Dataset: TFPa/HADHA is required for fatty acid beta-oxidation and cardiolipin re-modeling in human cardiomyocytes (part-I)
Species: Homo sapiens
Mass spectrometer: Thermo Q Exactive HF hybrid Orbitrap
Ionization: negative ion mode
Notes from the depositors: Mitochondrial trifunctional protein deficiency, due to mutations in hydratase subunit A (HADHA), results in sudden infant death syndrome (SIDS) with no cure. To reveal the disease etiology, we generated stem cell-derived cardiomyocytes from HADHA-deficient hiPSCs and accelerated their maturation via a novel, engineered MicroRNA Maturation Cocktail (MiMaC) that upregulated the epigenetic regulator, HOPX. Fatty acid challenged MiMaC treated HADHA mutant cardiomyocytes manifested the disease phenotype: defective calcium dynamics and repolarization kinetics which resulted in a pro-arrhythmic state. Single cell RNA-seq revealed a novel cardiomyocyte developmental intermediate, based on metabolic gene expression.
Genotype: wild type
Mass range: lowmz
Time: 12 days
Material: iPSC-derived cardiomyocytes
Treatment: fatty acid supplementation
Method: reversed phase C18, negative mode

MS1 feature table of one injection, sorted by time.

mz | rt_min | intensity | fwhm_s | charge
481.3308 | 7.35 | 2.3e5 | 10 | -
208.3537 | 7.35 | 1.5e5 | 4 | -
215.8964 | 7.35 | 1.4e5 | 4 | -
208.3510 | 7.36 | 1.5e5 | 18 | -
631.5082 | 7.37 | 1.9e5 | 4 | 1
788.5462 | 7.37 | 1.3e5 | 5 | -
115.9195 | 7.37 | 8.1e5 | 9 | -
116.9273 | 7.37 | 6.9e5 | 3 | -
139.0059 | 7.37 | 3.8e5 | 20 | -
129.9746 | 7.38 | 1.2e5 | 8 | -
370.2440 | 7.39 | 1.3e5 | 9 | -
651.6050 | 7.40 | 2.3e5 | 5 | 1
668.5933 | 7.40 | 2.0e5 | 4 | 1
665.6210 | 7.40 | 1.7e5 | 4 | 1
102.9307 | 7.40 | 1.4e5 | 11 | -
641.5761 | 7.40 | 1.4e5 | 4 | -
667.5530 | 7.40 | 4.6e5 | 5 | 1
657.5239 | 7.40 | 2.1e5 | 4 | 1
826.6347 | 7.40 | 1.5e5 | 5 | 1
705.5536 | 7.40 | 1.3e5 | 2 | -
212.0208 | 7.41 | 6.0e5 | 5 | -
120.0555 | 7.42 | 4.2e5 | 58 | -
121.9429 | 7.42 | 1.3e5 | 9 | -
116.9712 | 7.44 | 2.3e5 | 10 | -
111.0188 | 7.44 | 1.4e5 | 34 | -
800.6190 | 7.45 | 3.5e5 | 3 | 1
707.5844 | 7.45 | 2.5e5 | 5 | 1
624.5949 | 7.45 | 1.7e5 | 2 | 1
638.6105 | 7.45 | 1.7e5 | 2 | 1
299.0061 | 7.45 | 1.5e5 | 6 | -
732.6334 | 7.45 | 1.4e5 | 4 | -
577.4152 | 7.45 | 1.4e5 | 8 | -
176.6591 | 7.45 | 1.3e5 | 4 | -
804.6044 | 7.45 | 1.3e5 | 2 | -
738.6265 | 7.45 | 1.2e5 | 4 | -
648.6223 | 7.46 | 2.0e5 | 5 | -
118.0035 | 7.46 | 1.5e5 | 31 | -
788.6389 | 7.46 | 1.3e5 | 2 | -
215.8959 | 7.47 | 1.2e5 | 3 | -
212.9269 | 7.47 | 1.7e5 | 7 | -
870.7057 | 7.48 | 6.2e5 | 5 | 1
647.6175 | 7.48 | 5.1e5 | 4 | -
119.0239 | 7.48 | 2.8e5 | 81 | -
695.6304 | 7.48 | 2.6e5 | 4 | -
856.6891 | 7.49 | 2.8e5 | 4 | 1
731.6313 | 7.49 | 2.1e5 | 4 | -
165.0400 | 7.49 | 1.6e5 | 4 | -
809.6046 | 7.49 | 1.2e5 | 3 | -
781.5857 | 7.49 | 3.3e5 | 5 | 1
846.6608 | 7.49 | 3.3e5 | 5 | 1
239.0593 | 7.49 | 2.4e5 | 4 | -
313.0785 | 7.49 | 1.8e5 | 4 | -
305.0231 | 7.49 | 1.3e5 | 4 | -
620.5993 | 7.50 | 3.5e5 | 4 | 1
215.8979 | 7.50 | 1.4e5 | 16 | -
676.6258 | 7.52 | 9.4e5 | 5 | 1
780.5830 | 7.52 | 6.2e5 | 4 | -
122.0347 | 7.52 | 2.2e5 | 16 | -
158.9381 | 7.52 | 1.3e5 | 4 | -
660.5802 | 7.52 | 1.2e5 | 3 | -
291.0075 | 7.53 | 1.7e5 | 30 | -
102.9307 | 7.53 | 1.4e5 | 12 | -
790.6037 | 7.53 | 1.2e5 | 3 | 1
276.9917 | 7.53 | 2.2e5 | 48 | -
650.6102 | 7.54 | 8.1e5 | 5 | 1
640.5813 | 7.54 | 5.3e5 | 4 | 1
689.5735 | 7.54 | 1.4e5 | 5 | 1
344.9792 | 7.54 | 1.3e5 | 7 | -
146.9649 | 7.55 | 9.2e5 | 3 | -
212.0153 | 7.55 | 5.4e5 | 4 | -
212.0967 | 7.55 | 1.5e5 | 15 | -
136.0505 | 7.55 | 1.2e5 | 5 | -
208.3530 | 7.56 | 1.4e5 | 10 | -
211.2293 | 7.57 | 1.5e5 | 8 | -
212.9248 | 7.57 | 1.4e5 | 7 | -
212.1278 | 7.59 | 4.5e5 | 3 | -
212.0900 | 7.59 | 4.1e5 | 100 | -
119.9458 | 7.59 | 4.7e5 | 7 | -
143.9903 | 7.59 | 2.2e5 | 18 | -
212.0522 | 7.62 | 1.2e5 | 4 | -
121.9429 | 7.63 | 1.7e5 | 32 | -
208.3500 | 7.64 | 1.4e5 | 8 | -
145.0509 | 7.67 | 2.0e5 | 19 | -
212.1343 | 7.68 | 4.8e5 | 4 | -
784.6242 | 7.68 | 2.5e5 | 6 | -
711.6268 | 7.69 | 2.0e5 | 4 | 1
253.2172 | 7.69 | 1.2e5 | 8 | -
684.6088 | 7.69 | 2.6e5 | 4 | 1
116.9196 | 7.69 | 1.8e5 | 13 | -
116.9273 | 7.70 | 8.1e5 | 16 | -
708.6519 | 7.70 | 3.7e5 | 4 | 1
139.0059 | 7.70 | 3.5e5 | 4 | -
694.6363 | 7.70 | 3.4e5 | 4 | 1
682.6389 | 7.70 | 1.8e5 | 4 | 1
785.6277 | 7.70 | 1.6e5 | 5 | 1
160.9729 | 7.71 | 2.2e5 | 37 | -
379.2691 | 7.71 | 1.6e5 | 8 | -
819.6406 | 7.71 | 1.6e5 | 9 | -
810.6406 | 7.71 | 1.5e5 | 6 | -
668.6217 | 7.71 | 1.4e5 | 4 | 1
